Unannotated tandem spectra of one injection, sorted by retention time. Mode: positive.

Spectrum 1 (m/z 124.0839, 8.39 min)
[123.090 140]; [124.036 26]; [124.086 1000]; [124.114 36]

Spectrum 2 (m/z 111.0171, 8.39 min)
[101.008 1000]

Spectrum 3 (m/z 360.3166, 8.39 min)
[208.914 705]; [270.123 626]; [276.888 592]; [303.146 861]; [326.810 1000]; [327.264 696]

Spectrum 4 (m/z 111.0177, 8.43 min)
[89.002 1000]; [100.012 647]; [109.020 962]; [109.047 90]

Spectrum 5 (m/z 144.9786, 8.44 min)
[121.966 1000]; [144.982 613]

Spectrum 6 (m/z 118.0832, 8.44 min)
[117.068 303]; [118.086 1000]

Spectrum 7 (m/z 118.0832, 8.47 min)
[115.964 1000]

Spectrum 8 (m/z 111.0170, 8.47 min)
[103.020 1000]; [109.103 400]

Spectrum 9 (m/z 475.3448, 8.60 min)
[85.099 1000]; [151.110 907]; [177.110 822]; [190.892 651]; [217.193 876]; [221.131 116]; [263.060 783]; [278.905 527]; [302.881 574]; [305.245 543]; [335.238 271]; [336.160 558]; [344.817 395]; [347.175 364]; [362.813 178]; [367.815 217]; [391.304 364]; [418.714 395]; [428.734 535]; [432.809 496]; [433.300 845]; [455.702 318]; [473.224 651]; [473.344 636]; [473.373 690]; [473.791 279]

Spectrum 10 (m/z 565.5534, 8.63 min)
[147.109 42]; [167.106 66]; [176.058 52]; [268.133 54]; [281.290 117]; [282.278 775]; [283.148 49]; [283.284 196]; [299.306 55]; [300.303 98]; [309.322 171]; [310.311 1000]; [311.310 86]; [327.334 249]; [329.332 70]; [418.256 65]; [452.887 71]; [474.975 82]; [497.375 45]; [548.360 45]; [559.290 52]; [563.097 43]; [563.430 48]

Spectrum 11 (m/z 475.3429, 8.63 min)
[104.081 434]; [133.081 1000]; [144.078 693]; [149.132 343]; [156.015 114]; [239.110 723]; [262.864 295]; [271.894 416]; [282.230 301]; [307.223 325]; [318.386 108]; [391.304 470]; [418.255 229]; [437.237 301]; [459.312 410]; [473.311 404]

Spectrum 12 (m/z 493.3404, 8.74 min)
[89.059 29]; [90.974 40]; [204.040 28]; [285.182 20]; [286.196 32]; [299.192 50]; [300.198 10]; [326.873 25]; [327.253 141]; [328.256 95]; [328.335 22]; [349.226 53]; [387.070 12]; [446.826 37]; [447.276 21]; [449.140 7]; [490.832 34]; [491.352 18]; [493.347 1000]

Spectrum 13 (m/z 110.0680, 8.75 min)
[108.521 157]; [110.070 1000]

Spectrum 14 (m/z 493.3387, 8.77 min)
[190.901 73]; [193.104 129]; [225.103 141]; [239.114 135]; [243.211 163]; [268.260 103]; [276.189 169]; [284.808 135]; [312.842 137]; [326.090 133]; [327.242 109]; [351.299 141]; [352.261 103]; [379.153 103]; [413.655 49]; [455.302 79]; [468.764 94]; [471.871 110]; [491.403 32]; [493.346 1000]

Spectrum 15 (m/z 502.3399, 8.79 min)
[113.130 462]; [131.088 774]; [144.078 757]; [169.192 497]; [235.097 405]; [254.145 711]; [296.852 405]; [300.879 248]; [371.221 503]; [385.337 248]; [438.240 301]; [465.685 329]; [482.264 445]; [499.280 1000]; [499.392 659]; [500.284 503]; [500.314 393]; [500.353 410]

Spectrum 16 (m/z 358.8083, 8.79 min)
[158.964 912]; [184.954 709]; [190.898 1000]; [191.032 767]; [257.072 806]; [284.178 582]; [285.229 175]; [313.188 456]; [332.141 592]; [357.224 437]; [357.255 709]

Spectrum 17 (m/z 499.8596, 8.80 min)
[89.062 1000]; [134.088 415]; [184.886 463]; [208.903 348]; [212.249 372]; [217.064 378]; [221.132 653]; [255.901 342]; [262.826 397]; [270.155 408]; [284.809 793]; [301.168 585]; [322.026 311]; [331.167 354]; [340.220 909]; [351.200 445]; [383.223 397]; [406.833 604]; [416.972 506]; [438.234 451]; [440.361 311]; [453.900 415]; [473.066 354]; [481.268 537]; [483.360 335]; [497.355 323]

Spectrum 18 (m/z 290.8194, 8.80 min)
[149.136 133]; [151.126 127]; [289.124 1000]; [289.156 148]

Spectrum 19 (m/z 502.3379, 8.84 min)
[238.117 171]; [281.165 187]; [311.234 190]; [351.204 383]; [407.375 222]; [437.256 206]; [499.267 399]; [500.276 209]; [502.341 1000]

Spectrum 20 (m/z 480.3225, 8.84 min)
[127.146 348]; [162.910 261]; [184.907 281]; [211.002 217]; [245.154 209]; [254.143 399]; [256.277 71]; [279.119 320]; [295.916 162]; [309.093 265]; [325.101 241]; [353.138 206]; [362.991 71]; [378.207 186]; [465.462 281]; [480.329 1000]

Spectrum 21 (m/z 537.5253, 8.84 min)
[281.292 196]; [282.278 1000]; [283.277 128]; [299.308 78]; [300.302 79]; [320.138 40]

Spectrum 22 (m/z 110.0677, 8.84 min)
[99.617 33]; [110.070 1000]

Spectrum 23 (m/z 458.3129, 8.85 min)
[177.109 81]; [209.915 346]; [293.209 611]; [309.837 492]; [312.816 97]; [400.867 189]; [411.982 341]; [455.344 395]; [455.987 449]; [456.359 270]; [458.317 1000]

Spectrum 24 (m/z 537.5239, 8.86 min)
[281.293 290]; [282.277 1000]; [283.279 153]; [284.290 55]; [299.304 226]; [300.317 53]; [535.411 46]

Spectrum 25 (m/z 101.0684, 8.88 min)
[101.070 1000]; [101.110 80]; [101.134 101]

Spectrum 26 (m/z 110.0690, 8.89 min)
[109.072 922]; [110.068 1000]

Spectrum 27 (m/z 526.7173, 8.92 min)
[162.909 116]; [188.908 118]; [190.054 123]; [190.898 1000]; [195.119 138]; [209.904 95]; [223.155 144]; [229.151 109]; [257.076 95]; [272.697 178]; [289.979 209]; [296.824 112]; [364.163 92]; [366.151 128]; [376.761 192]; [404.326 126]; [409.778 102]; [464.724 83]; [477.389 128]; [507.440 123]; [511.408 45]; [524.389 42]

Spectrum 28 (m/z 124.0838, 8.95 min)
[84.056 9]; [124.086 1000]

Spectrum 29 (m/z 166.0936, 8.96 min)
[80.947 85]; [124.089 168]; [125.099 259]; [147.929 93]; [149.027 166]; [149.069 102]; [149.094 208]; [166.095 1000]

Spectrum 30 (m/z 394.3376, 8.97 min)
[90.974 42]; [190.907 20]; [195.122 24]; [226.950 13]; [242.120 20]; [250.153 18]; [300.812 21]; [322.254 80]; [323.254 57]; [347.272 14]; [350.851 28]; [352.295 10]; [372.205 12]; [374.987 27]; [377.327 14]; [394.343 1000]

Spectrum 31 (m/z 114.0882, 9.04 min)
[113.067 249]; [114.092 1000]

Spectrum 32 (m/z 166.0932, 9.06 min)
[123.966 194]; [124.086 439]; [147.091 108]; [149.072 207]; [166.097 1000]

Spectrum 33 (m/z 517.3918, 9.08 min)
[129.090 59]; [147.103 85]; [198.864 71]; [230.011 100]; [267.225 63]; [284.180 55]; [290.818 94]; [306.274 57]; [309.842 69]; [312.200 55]; [346.989 60]; [366.905 78]; [390.742 63]; [407.278 28]; [408.785 75]; [422.784 64]; [429.143 61]; [445.044 19]; [450.969 69]; [453.096 21]; [501.997 93]; [515.447 47]; [517.396 1000]

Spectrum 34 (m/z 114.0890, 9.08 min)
[114.091 1000]; [114.111 236]

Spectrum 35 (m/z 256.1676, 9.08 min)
[162.122 322]; [210.089 439]; [214.139 366]; [219.104 256]; [228.063 205]; [239.146 1000]; [239.265 66]; [251.905 146]; [252.910 231]; [254.245 253]

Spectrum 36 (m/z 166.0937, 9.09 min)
[84.036 214]; [84.046 168]; [125.083 162]; [147.929 47]; [166.094 1000]

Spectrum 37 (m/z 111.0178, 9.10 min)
[106.015 1000]

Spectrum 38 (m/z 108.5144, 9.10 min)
[108.055 556]; [108.081 1000]; [108.386 271]

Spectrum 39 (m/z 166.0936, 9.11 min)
[83.063 116]; [107.064 190]; [124.086 1000]; [126.107 160]; [148.090 250]; [150.066 110]

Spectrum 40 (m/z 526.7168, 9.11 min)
[190.902 1000]; [192.898 153]; [208.910 202]; [239.233 181]; [263.104 63]; [288.034 42]; [290.228 190]; [337.096 183]; [421.136 190]; [471.000 124]; [506.395 131]

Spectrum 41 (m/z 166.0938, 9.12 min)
[124.087 377]; [125.082 137]; [137.963 139]; [147.094 139]; [148.086 143]; [166.095 1000]

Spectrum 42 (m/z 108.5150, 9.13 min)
[99.512 1000]; [101.023 200]

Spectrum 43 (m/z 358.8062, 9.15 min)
[190.902 1000]; [192.870 91]; [198.909 82]; [208.914 145]; [217.078 93]; [226.931 85]; [286.964 61]; [313.196 89]; [357.183 86]

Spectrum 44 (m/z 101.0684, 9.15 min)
[101.069 1000]; [101.107 181]

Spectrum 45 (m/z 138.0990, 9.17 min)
[80.958 206]; [138.101 1000]

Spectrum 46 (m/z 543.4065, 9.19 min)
[109.092 57]; [117.051 46]; [159.041 33]; [186.891 52]; [199.164 62]; [204.987 47]; [206.891 70]; [208.883 37]; [211.142 45]; [216.926 35]; [229.214 33]; [292.086 29]; [298.022 53]; [317.213 58]; [337.174 35]; [375.066 39]; [375.291 35]; [395.215 41]; [397.301 27]; [452.795 36]; [498.791 28]; [504.886 39]; [519.971 34]; [523.388 34]; [529.003 36]; [540.546 54]; [541.427 30]; [543.414 1000]

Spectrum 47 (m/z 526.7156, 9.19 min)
[142.937 114]; [163.148 97]; [180.872 68]; [184.881 106]; [190.900 1000]; [190.975 110]; [191.899 157]; [208.910 103]; [233.026 139]; [238.121 100]; [252.875 120]; [308.824 67]; [333.206 99]; [368.131 89]; [391.239 93]; [391.817 99]; [391.959 93]; [410.362 138]; [442.961 97]; [466.989 86]; [479.856 61]

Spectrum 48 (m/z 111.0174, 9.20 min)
[94.064 651]; [100.009 1000]; [109.039 619]

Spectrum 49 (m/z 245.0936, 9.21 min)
[124.087 952]; [135.086 1000]; [176.065 695]; [181.984 524]; [200.077 724]; [243.082 800]

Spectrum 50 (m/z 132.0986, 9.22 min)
[100.013 618]; [100.956 349]; [101.012 581]; [111.020 382]; [112.017 1000]; [115.965 559]; [116.974 360]

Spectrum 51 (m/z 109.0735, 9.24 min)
[108.494 106]; [108.518 184]; [109.077 1000]; [109.469 71]; [109.513 139]

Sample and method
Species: Homo sapiens
Mass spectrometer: maXis
Preparation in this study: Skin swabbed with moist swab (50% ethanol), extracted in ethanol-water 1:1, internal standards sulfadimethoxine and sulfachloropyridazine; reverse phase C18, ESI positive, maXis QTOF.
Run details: material: facial skin swab; method: C18 reverse phase, ESI positive, maXis; extract: ethanol-water 1:1; clinical group: healthy
Project: Shiseido skin samples
Accession: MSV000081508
